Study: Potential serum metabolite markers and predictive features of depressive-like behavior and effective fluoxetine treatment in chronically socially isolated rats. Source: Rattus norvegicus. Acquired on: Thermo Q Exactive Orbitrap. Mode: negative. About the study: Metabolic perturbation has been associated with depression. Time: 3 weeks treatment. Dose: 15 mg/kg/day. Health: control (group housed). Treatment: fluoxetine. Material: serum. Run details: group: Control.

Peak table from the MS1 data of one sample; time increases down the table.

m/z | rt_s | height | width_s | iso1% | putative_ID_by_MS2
187.1347 | 75 | 1.1e6 | 14 | - |
240.9792 | 82 | 4.5e7 | 13 | 7 |
161.0229 | 82 | 5.2e6 | 13 | - |
187.0983 | 82 | 3.3e6 | 10 | - | C9H16O4 [M-H]-
229.1448 | 82 | 2.5e6 | 13 | - |
201.1138 | 82 | 7.6e5 | 13 | - |
143.0724 | 82 | 7.5e5 | 10 | - |
129.0570 | 85 | 3.1e7 | 10 | 7 |
137.0255 | 85 | 1.2e7 | 13 | - |
117.0571 | 85 | 9.0e6 | 13 | - |
145.0517 | 85 | 3.8e6 | 10 | - |
131.0725 | 85 | 3.0e6 | 10 | - |
165.0565 | 85 | 2.6e6 | 17 | - |
104.0445 | 85 | 2.5e6 | 10 | - |
161.0466 | 88 | 3.0e6 | 23 | - |
279.1634 | 88 | 1.4e6 | 10 | - |
230.9972 | 92 | 9.3e8 | 10 | - |
151.0410 | 92 | 1.6e8 | 10 | 9 |
178.0517 | 92 | 1.0e8 | 10 | 11 |
159.0672 | 92 | 2.2e6 | 13 | - |
245.0126 | 92 | 2.0e6 | 13 | - | C9H9O6S-
79.9566 | 92 | 8.6e5 | 10 | - |
144.0677 | 92 | 8.5e5 | 19 | - |
201.0234 | 95 | 8.7e7 | 16 | - |
153.0204 | 95 | 5.7e7 | 13 | - | C7H5O4-
112.9870 | 95 | 4.5e7 | 13 | - |
90.0284 | 95 | 4.4e7 | 10 | 1 |
89.0221 | 95 | 9.2e6 | 10 | 4 |
89.0231 | 95 | 6.9e6 | 16 | 6 |
147.0674 | 95 | 6.0e6 | 13 | - |
89.0211 | 95 | 3.8e6 | 10 | 10 |
189.0776 | 95 | 3.5e6 | 13 | - |
89.0292 | 95 | 2.5e6 | 13 | - |
187.0426 | 95 | 2.5e6 | 20 | - |
167.0358 | 95 | 2.0e6 | 13 | - |
89.0476 | 95 | 1.9e6 | 10 | - |
325.1841 | 95 | 1.9e6 | 13 | - |
115.0413 | 95 | 1.4e6 | 16 | 17 |
118.9054 | 95 | 1.3e6 | 10 | - |
89.0156 | 95 | 1.3e6 | 10 | - |
116.9085 | 95 | 1.1e6 | 13 | - |
71.0139 | 95 | 1.1e6 | 26 | - |
135.0312 | 95 | 8.1e5 | 16 | - |
89.0251 | 98 | 6.9e8 | 29 | 2 |
131.0362 | 98 | 2.0e7 | 10 | - |
175.0620 | 98 | 9.6e6 | 16 | - |
239.9975 | 98 | 9.3e6 | 10 | 7 |
87.0094 | 98 | 2.3e6 | 35 | - |
89.0251 | 101 | 4.7e8 | 16 | 4 |
343.0856 | 101 | 2.7e6 | 10 | - |
133.0519 | 104 | 3.1e7 | 16 | 6 |
225.0443 | 104 | 9.0e5 | 13 | - |
218.1038 | 108 | 3.2e7 | 13 | - |
129.0206 | 108 | 4.1e6 | 16 | 5 |
204.9816 | 108 | 2.0e6 | 19 | - | C6H5O6S-
281.0988 | 108 | 1.6e6 | 10 | - |
333.0074 | 111 | 2.1e6 | 13 | 16 | C15H9O7S-
61.9883 | 111 | 1.5e6 | 19 | - |
250.1118 | 111 | 1.4e6 | 13 | - |
188.0935 | 111 | 8.3e5 | 13 | - |
231.0777 | 114 | 2.5e6 | 10 | - |
321.0435 | 114 | 1.1e6 | 16 | 16 |
73.0295 | 117 | 5.0e6 | 16 | - |
241.0833 | 117 | 9.5e5 | 23 | - |
259.0756 | 117 | 8.8e5 | 13 | - |
117.0207 | 124 | 9.2e7 | 13 | - |
235.0461 | 124 | 1.5e6 | 13 | - |
74.0330 | 124 | 8.4e5 | 13 | 10 |
119.0248 | 124 | 7.7e5 | 13 | - |
89.0250 | 130 | 1.6e8 | 42 | - |
250.0721 | 130 | 1.2e6 | 13 | 15 |
75.0089 | 130 | 9.8e5 | 13 | 2 |
116.0366 | 134 | 1.6e6 | 13 | 4 |
211.0287 | 140 | 1.0e7 | 10 | 6 |
242.9969 | 140 | 3.8e6 | 13 | - | C9H7O6S-
161.0465 | 140 | 3.6e6 | 13 | 6 | C6H9O5-
87.0094 | 140 | 1.1e6 | 16 | - |
89.0226 | 140 | 8.2e5 | 36 | - |
89.0221 | 140 | 8.0e5 | 23 | - |
178.8812 | 140 | 7.0e5 | 26 | - |
222.0810 | 143 | 1.2e7 | 13 | 8 |
181.0515 | 143 | 3.2e6 | 10 | 9 |
61.9882 | 143 | 9.1e5 | 13 | - |
188.0031 | 150 | 3.9e6 | 13 | 6 |
160.0625 | 153 | 2.1e6 | 13 | 6 |
253.0176 | 153 | 1.1e6 | 17 | 11 | C11H9O5S-
233.0128 | 156 | 6.9e5 | 17 | 8 |
256.0651 | 160 | 1.9e6 | 17 | 10 |
607.4217 | 160 | 1.6e6 | 13 | 38 |
73.0296 | 160 | 1.5e6 | 30 | - |
273.0728 | 160 | 7.4e5 | 13 | - |
87.0094 | 163 | 7.3e6 | 30 | - |
579.3905 | 163 | 6.1e6 | 13 | 35 | C33H55O8-
204.9817 | 163 | 2.3e6 | 17 | 6 | C6H5O6S-
142.0520 | 163 | 8.6e5 | 20 | 7 |
61.9882 | 166 | 2.6e6 | 20 | - |
165.0235 | 166 | 1.6e6 | 16 | 5 |
217.0179 | 166 | 1.5e6 | 13 | 9 | C8H9O5S-
337.0540 | 170 | 1.6e6 | 13 | 15 |
551.3586 | 170 | 1.5e6 | 13 | 32 |
226.0185 | 173 | 4.4e6 | 16 | 10 |
82.9546 | 173 | 2.2e6 | 10 | - |
84.9517 | 173 | 7.0e5 | 13 | - |
273.0075 | 176 | 2.6e7 | 16 | 11 |
242.9970 | 176 | 7.4e6 | 16 | 9 | C9H7O6S-
182.0468 | 176 | 2.7e6 | 16 | 9 |
193.0511 | 176 | 2.4e6 | 16 | 9 |
514.0117 | 176 | 1.6e6 | 13 | 23 |
119.0515 | 176 | 1.2e6 | 16 | 8 |
134.0503 | 176 | 9.5e5 | 13 | - |
134.0386 | 176 | 6.9e5 | 16 | 9 |
128.0366 | 179 | 2.8e7 | 16 | 5 |
239.9975 | 179 | 3.3e6 | 13 | 10 | C9H6NO5S-
160.0448 | 179 | 1.6e6 | 13 | - |
215.1043 | 179 | 1.1e6 | 13 | 10 | C9H16N2O4 [M-H]-
160.0414 | 179 | 1.1e6 | 16 | - |
268.9972 | 179 | 1.1e6 | 13 | - |
257.0781 | 179 | 8.4e5 | 13 | 12 |
187.0255 | 179 | 7.1e5 | 16 | - |
161.0466 | 183 | 1.5e6 | 16 | 8 |
61.9882 | 189 | 1.2e6 | 23 | - |
242.0132 | 189 | 1.1e6 | 16 | 9 | C9H8NO5S-
245.0126 | 192 | 1.2e7 | 19 | 8 |
103.0047 | 192 | 2.0e6 | 13 | - |
87.0094 | 196 | 3.4e6 | 13 | - |
110.9771 | 196 | 2.2e6 | 19 | - |
206.0463 | 196 | 6.8e5 | 13 | 11 |
217.0528 | 202 | 9.3e5 | 26 | - |
126.9063 | 205 | 4.4e7 | 16 | - |
242.9969 | 205 | 9.6e6 | 13 | 8 | C9H7O6S-
171.0420 | 205 | 1.2e6 | 13 | - |
246.9918 | 208 | 5.0e7 | 16 | 8 |
128.0366 | 208 | 1.9e7 | 13 | 5 |
226.0183 | 208 | 1.9e7 | 13 | 9 |
261.0072 | 208 | 1.5e7 | 13 | 9 |
61.9882 | 208 | 1.1e7 | 10 | - |
297.0977 | 208 | 8.1e6 | 13 | 15 |
133.0518 | 208 | 4.4e6 | 16 | 4 |
103.0047 | 208 | 2.9e6 | 19 | - |
117.0207 | 208 | 2.9e6 | 16 | 6 |
333.0073 | 208 | 2.4e6 | 16 | 18 |
161.0465 | 208 | 2.2e6 | 13 | 5 |
160.0447 | 208 | 1.6e6 | 13 | - |
152.0125 | 208 | 1.6e6 | 16 | - |
229.0389 | 208 | 1.5e6 | 13 | - |
621.4011 | 208 | 1.3e6 | 13 | 36 |
89.0279 | 208 | 1.0e6 | 22 | - |
160.0624 | 208 | 9.2e5 | 16 | - |
73.0296 | 208 | 9.0e5 | 19 | - |
119.0318 | 208 | 8.3e5 | 16 | - |
181.0515 | 208 | 7.4e5 | 16 | - |
92.0351 | 208 | 7.0e5 | 55 | - |
498.2894 | 208 | 6.9e5 | 13 | 18 |
89.0250 | 212 | 1.6e8 | 16 | 3 |
119.0362 | 212 | 1.1e8 | 16 | 5 |
87.0093 | 212 | 4.3e7 | 13 | 3 |
167.0358 | 212 | 5.2e6 | 13 | 9 |
216.9904 | 212 | 3.8e6 | 13 | - |
129.0570 | 212 | 2.3e6 | 16 | 7 |
115.0050 | 212 | 1.6e6 | 13 | - |
112.9870 | 212 | 1.4e6 | 26 | - |
103.0411 | 212 | 1.3e6 | 16 | - |
126.9371 | 212 | 1.2e6 | 19 | - |
325.0925 | 212 | 1.1e6 | 13 | - |
230.9973 | 212 | 9.9e5 | 13 | - |
96.9610 | 212 | 9.8e5 | 16 | - |
149.9955 | 212 | 8.8e5 | 229 | 7 |
225.0881 | 212 | 8.5e5 | 13 | - |
128.9343 | 212 | 8.4e5 | 19 | - |
79.9569 | 212 | 8.4e5 | 19 | - |
323.0593 | 212 | 8.0e5 | 16 | - |
122.9771 | 212 | 7.8e5 | 19 | - |
75.0089 | 212 | 7.4e5 | 16 | - |
147.0310 | 212 | 7.2e5 | 19 | - |
216.9989 | 212 | 6.7e5 | 16 | - |
216.9816 | 215 | 6.9e8 | 16 | 8 |
189.0412 | 215 | 4.5e7 | 13 | 8 |
137.0255 | 215 | 3.9e7 | 16 | 0 |
194.0464 | 215 | 2.3e7 | 13 | 9 | C6H12NO4S-
242.0131 | 215 | 2.0e7 | 13 | 9 |
275.0229 | 215 | 1.6e7 | 16 | 11 | Dihydro-ferulic acid sulfate, C10H12O7S [M-H]-
61.9882 | 215 | 1.0e7 | 10 | - |
172.9921 | 215 | 5.7e6 | 16 | 6 |
138.0289 | 215 | 3.7e6 | 16 | 7 |
93.0353 | 215 | 2.2e6 | 13 | - |
273.0074 | 215 | 1.9e6 | 16 | 6 |
129.0207 | 215 | 1.2e6 | 13 | - |
210.0086 | 215 | 1.0e6 | 16 | - |
162.0570 | 215 | 7.8e5 | 13 | - |
150.0570 | 215 | 6.9e5 | 13 | - |
89.0250 | 224 | 6.3e7 | 26 | - |
146.0470 | 231 | 3.5e6 | 20 | 6 |
188.0572 | 234 | 3.4e6 | 16 | 7 |
194.0499 | 234 | 2.7e6 | 32 | - | C6H12NO4S-
354.2247 | 234 | 1.0e6 | 10 | - |
61.9882 | 238 | 2.2e7 | 13 | 0 |
187.0427 | 238 | 2.6e6 | 36 | 7 |
217.0529 | 238 | 1.9e6 | 49 | 8 |
247.0631 | 238 | 1.1e6 | 32 | 8 |
265.0677 | 238 | 8.1e5 | 13 | 11 |
146.9671 | 241 | 7.3e5 | 26 | - |
61.9882 | 244 | 2.9e7 | 10 | 0 |
87.0094 | 244 | 2.1e6 | 16 | - |
89.0250 | 247 | 4.7e7 | 13 | - |
61.9884 | 250 | 2.8e7 | 13 | 0 |
61.9883 | 254 | 2.3e7 | 16 | - |
258.9917 | 257 | 4.4e6 | 16 | 10 |
89.0250 | 260 | 4.7e7 | 39 | 3 |
119.0363 | 260 | 4.8e6 | 23 | 4 |
498.2895 | 260 | 3.2e6 | 20 | 28 |
87.0094 | 260 | 2.3e6 | 23 | - |
147.0311 | 260 | 1.6e6 | 102 | 6 | C5H7O5-
216.9816 | 267 | 4.2e6 | 20 | 7 |
327.0722 | 270 | 1.3e6 | 16 | 13 |
87.0094 | 273 | 1.7e6 | 20 | - |
540.0816 | 273 | 1.1e6 | 16 | 26 |
61.9883 | 277 | 1.4e6 | 20 | - |
212.0030 | 280 | 6.1e7 | 20 | 9 |
672.0752 | 280 | 2.0e6 | 16 | 27 |
291.9592 | 280 | 7.5e5 | 20 | 11 |
231.9924 | 283 | 4.0e6 | 20 | 8 | C7H6NO6S-
425.0121 | 283 | 2.8e6 | 20 | 21 |
89.0250 | 299 | 4.1e7 | 56 | 3 |
174.0416 | 299 | 1.4e6 | 30 | 6 |
254.9819 | 306 | 3.0e7 | 23 | 6 | C6H7O9S-
87.0094 | 313 | 2.8e6 | 29 | - |
281.0545 | 313 | 1.1e6 | 16 | 10 |
245.0780 | 313 | 1.1e6 | 16 | 9 |
291.0834 | 313 | 8.4e5 | 16 | 11 |
187.0732 | 316 | 2.1e6 | 20 | 8 | C7H11N2O4-
245.1144 | 316 | 7.4e5 | 20 | 12 |
87.0094 | 322 | 2.5e6 | 30 | - |
277.0023 | 326 | 1.4e6 | 23 | 10 | C9H9O8S-
90.0284 | 326 | 1.3e6 | 53 | - |
227.9977 | 329 | 1.1e6 | 20 | 9 |
243.0624 | 332 | 1.5e7 | 13 | 10 |
279.0390 | 332 | 7.8e6 | 17 | 10 |
289.0679 | 332 | 7.4e6 | 13 | 11 |
222.9923 | 332 | 5.8e6 | 20 | 7 | C6H7O7S-
306.0579 | 332 | 2.6e6 | 17 | 11 |
333.0940 | 332 | 1.8e6 | 17 | 14 |
467.0612 | 332 | 1.4e6 | 13 | 17 |
349.0888 | 332 | 6.9e5 | 17 | 17 |
424.1033 | 336 | 8.4e5 | 17 | 17 |
484.0667 | 336 | 8.0e5 | 17 | 18 |
112.9870 | 336 | 7.2e5 | 46 | - |
239.9976 | 339 | 8.3e6 | 23 | 9 |
160.0414 | 339 | 7.7e5 | 20 | - |
230.9971 | 339 | 7.3e5 | 20 | 10 |
180.0345 | 342 | 5.5e6 | 20 | 6 |
514.2840 | 349 | 7.4e5 | 17 | 31 |
232.9764 | 349 | 6.7e5 | 17 | - | C7H5O7S-
105.0205 | 352 | 2.4e6 | 43 | - |
326.1245 | 352 | 1.3e6 | 17 | 16 |
89.0250 | 356 | 3.9e7 | 20 | 3 |
61.9883 | 359 | 1.7e6 | 30 | - |
512.2683 | 359 | 9.0e5 | 16 | 32 | C26H42NO7S-
217.0834 | 365 | 2.0e6 | 20 | 8 |
292.1403 | 369 | 4.8e6 | 20 | 13 |
234.0081 | 369 | 1.7e6 | 13 | 9 |
355.1359 | 369 | 1.0e6 | 20 | 12 |
585.2878 | 369 | 9.1e5 | 13 | 26 |
89.0250 | 372 | 3.9e7 | 23 | - |
232.9765 | 375 | 2.0e6 | 13 | 7 | C7H5O7S-
61.9882 | 375 | 1.8e6 | 17 | - |
349.1141 | 379 | 2.1e6 | 13 | 15 |
89.0251 | 382 | 3.6e7 | 13 | - |
87.0095 | 382 | 2.0e6 | 20 | - |
188.9871 | 385 | 2.2e6 | 13 | 6 |
379.0130 | 385 | 1.0e6 | 10 | 16 |
89.0250 | 389 | 4.1e7 | 20 | - |
514.2844 | 389 | 5.2e6 | 17 | 27 |
149.0465 | 392 | 1.1e6 | 13 | 5 |
417.1192 | 395 | 3.0e6 | 13 | 21 |
218.9973 | 395 | 2.8e6 | 10 | - |
512.2683 | 395 | 6.8e5 | 10 | 34 | C26H42NO7S-
89.0250 | 399 | 4.4e7 | 17 | 3 |
209.0673 | 399 | 2.2e7 | 13 | 8 |
199.0386 | 399 | 1.1e7 | 13 | 7 |
175.0256 | 399 | 5.7e6 | 23 | 7 |
61.9883 | 399 | 4.4e6 | 20 | - |
105.0205 | 399 | 3.5e6 | 30 | 3 |
87.0094 | 399 | 3.5e6 | 37 | - |
213.9766 | 399 | 2.3e6 | 13 | 17 |
226.0573 | 399 | 1.5e6 | 13 | 7 |
253.0930 | 399 | 1.5e6 | 13 | 10 |
140.9875 | 412 | 8.5e5 | 17 | - |
750.5451 | 412 | 6.7e5 | 10 | 45 |
514.2840 | 415 | 1.5e6 | 10 | 29 |
278.1244 | 415 | 7.0e5 | 17 | 12 |
885.5506 | 419 | 2.5e6 | 17 | 51 |
213.9766 | 419 | 1.9e6 | 13 | 18 |
857.5193 | 422 | 1.2e6 | 17 | 48 |
240.0187 | 425 | 1.3e6 | 14 | - |
833.5190 | 429 | 1.2e6 | 17 | 48 |
861.5504 | 429 | 7.3e5 | 20 | 47 |
87.0094 | 432 | 1.9e6 | 10 | - |
105.0205 | 442 | 1.3e6 | 23 | - |
112.9870 | 442 | 1.0e6 | 33 | - |
87.0093 | 445 | 2.1e6 | 36 | - |
166.0188 | 449 | 7.3e6 | 13 | 4 |
205.9790 | 452 | 5.2e6 | 16 | 16 |
80.9169 | 452 | 1.2e6 | 13 | - |
171.0784 | 452 | 8.0e5 | 16 | 7 |
91.0043 | 455 | 8.8e5 | 33 | - |
329.6571 | 455 | 7.8e5 | 13 | - |
331.6549 | 459 | 8.2e5 | 13 | - |
230.9875 | 459 | 7.4e5 | 13 | 6 |
80.9172 | 462 | 3.3e7 | 16 | - |
78.9192 | 462 | 3.3e7 | 16 | - |
373.6067 | 462 | 1.9e6 | 20 | 3 |
89.0250 | 465 | 5.1e7 | 39 | - |
80.9172 | 465 | 4.6e7 | 13 | - |
294.6884 | 465 | 5.0e6 | 20 | 5 |
177.8704 | 465 | 4.4e6 | 10 | - |
160.8440 | 465 | 3.7e6 | 13 | - |
375.6047 | 465 | 2.7e6 | 20 | 3 |
179.8683 | 465 | 2.1e6 | 10 | - |
175.8724 | 465 | 2.1e6 | 10 | - |
158.8460 | 465 | 1.9e6 | 10 | - |
298.6843 | 465 | 1.8e6 | 16 | 4 |
292.6905 | 465 | 1.8e6 | 16 | 11 |
162.8420 | 465 | 1.7e6 | 13 | - |
276.8199 | 465 | 1.4e6 | 10 | - |
274.8222 | 465 | 1.3e6 | 10 | - |
373.7728 | 465 | 9.4e5 | 10 | - |
300.0087 | 465 | 8.1e5 | 13 | 7 |
222.7652 | 465 | 8.0e5 | 23 | - |
92.0351 | 472 | 7.0e5 | 46 | - |
151.0621 | 475 | 8.0e5 | 10 | - |
197.0672 | 475 | 7.7e5 | 10 | - |
61.9882 | 475 | 7.3e5 | 13 | - |
124.9926 | 478 | 1.6e7 | 17 | 2 |
500.2779 | 478 | 3.1e6 | 13 | 25 |
283.0682 | 478 | 1.3e6 | 10 | - |
152.0033 | 478 | 8.3e5 | 16 | - |
89.0250 | 482 | 5.1e7 | 20 | 3 |
480.3096 | 482 | 1.1e7 | 13 | 25 |
243.0623 | 482 | 6.4e6 | 10 | 9 | Pseudouridine, C9H12N2O6 [M-H]-
476.2779 | 482 | 4.3e6 | 13 | 25 | LPE 18:2, C23H44NO7P [M-H]-
478.2937 | 482 | 3.4e6 | 13 | 24 | LPE 18:1, C23H46NO7P [M-H]-
87.0093 | 482 | 2.3e6 | 27 | - |
619.2887 | 482 | 1.9e6 | 13 | 30 |
91.0043 | 482 | 1.1e6 | 26 | - |
346.0811 | 482 | 7.6e5 | 13 | - |
452.2783 | 485 | 8.9e6 | 13 | 23 | LPE 16:0, C21H44NO7P [M-H]-
599.3203 | 485 | 7.0e6 | 13 | 29 | LPI 18:0, C27H53O12P [M-H]-
61.9882 | 485 | 8.3e5 | 13 | - |
336.0726 | 488 | 2.9e6 | 13 | 15 | C15H14NO8-
571.2888 | 488 | 2.1e6 | 10 | 27 | LPI 16:0, C25H49O12P [M-H]-
826.5611 | 495 | 2.9e6 | 10 | 50 |
854.5924 | 495 | 2.3e6 | 14 | 48 | PC 38:4, C46H84NO8P [M+HCOO]-
852.5763 | 495 | 6.7e5 | 14 | 52 |
286.1043 | 498 | 1.4e6 | 10 | - |
828.5742 | 498 | 1.3e6 | 13 | 47 |
89.0251 | 502 | 4.0e7 | 13 | - |
830.5919 | 502 | 1.8e6 | 13 | 46 | PC 36:2, C44H84NO8P [M+HCOO]-
164.0728 | 505 | 8.9e6 | 13 | 10 |
802.5617 | 505 | 7.3e6 | 13 | 46 | PC 34:2, C42H80NO8P [M+HCOO]-
544.2677 | 505 | 1.2e6 | 20 | 29 | C26H43NO9P-
174.0997 | 505 | 1.1e6 | 13 | - |
194.1040 | 508 | 6.8e6 | 13 | 7 |
818.5556 | 508 | 1.8e6 | 13 | 48 |
778.5610 | 508 | 1.0e6 | 13 | 48 |
344.1349 | 508 | 7.5e5 | 13 | - |
269.0877 | 512 | 1.2e6 | 13 | 9 |
91.0042 | 512 | 9.9e5 | 33 | - |
215.0334 | 515 | 5.6e6 | 10 | 6 |
105.0205 | 515 | 3.3e6 | 26 | 3 |
149.0466 | 515 | 2.3e6 | 26 | 5 |
90.0284 | 515 | 1.8e6 | 20 | - |
119.0363 | 515 | 1.4e6 | 30 | 5 |
91.0043 | 515 | 1.4e6 | 33 | - |
111.0213 | 515 | 1.3e6 | 10 | - |
242.0520 | 515 | 1.3e6 | 10 | - |
112.9870 | 515 | 1.2e6 | 63 | 3 |
101.0255 | 515 | 1.2e6 | 26 | 5 |
71.0139 | 515 | 1.0e6 | 16 | 3 |
113.0258 | 515 | 8.9e5 | 13 | 8 |
157.0377 | 518 | 1.0e8 | 10 | 4 |
114.0322 | 518 | 1.0e7 | 13 | - |
130.0885 | 518 | 5.7e6 | 13 | 6 |
145.0154 | 518 | 2.7e6 | 16 | 6 |
97.0053 | 518 | 2.7e6 | 10 | - |
155.0110 | 518 | 2.6e6 | 13 | 6 |
61.9882 | 518 | 1.7e6 | 13 | - |
175.0256 | 518 | 1.6e6 | 23 | 7 |
296.0807 | 518 | 1.2e6 | 16 | - | C10H18NO7S-
112.0530 | 521 | 1.2e6 | 13 | - |
92.0351 | 521 | 8.3e5 | 53 | - |
272.0888 | 524 | 3.0e7 | 10 | - | C10H14N3O6-
226.0838 | 524 | 1.4e7 | 10 | - |
147.0310 | 524 | 1.1e6 | 36 | - |
316.1147 | 524 | 7.5e5 | 10 | - |
89.0251 | 528 | 4.8e7 | 13 | - |
857.6757 | 528 | 7.3e5 | 13 | 56 | C48H94N2O8P-
276.0174 | 531 | 8.9e5 | 10 | - |
167.0220 | 538 | 1.4e8 | 10 | 6 |
203.0833 | 538 | 6.2e7 | 13 | 12 |
256.0940 | 538 | 6.3e6 | 13 | - |
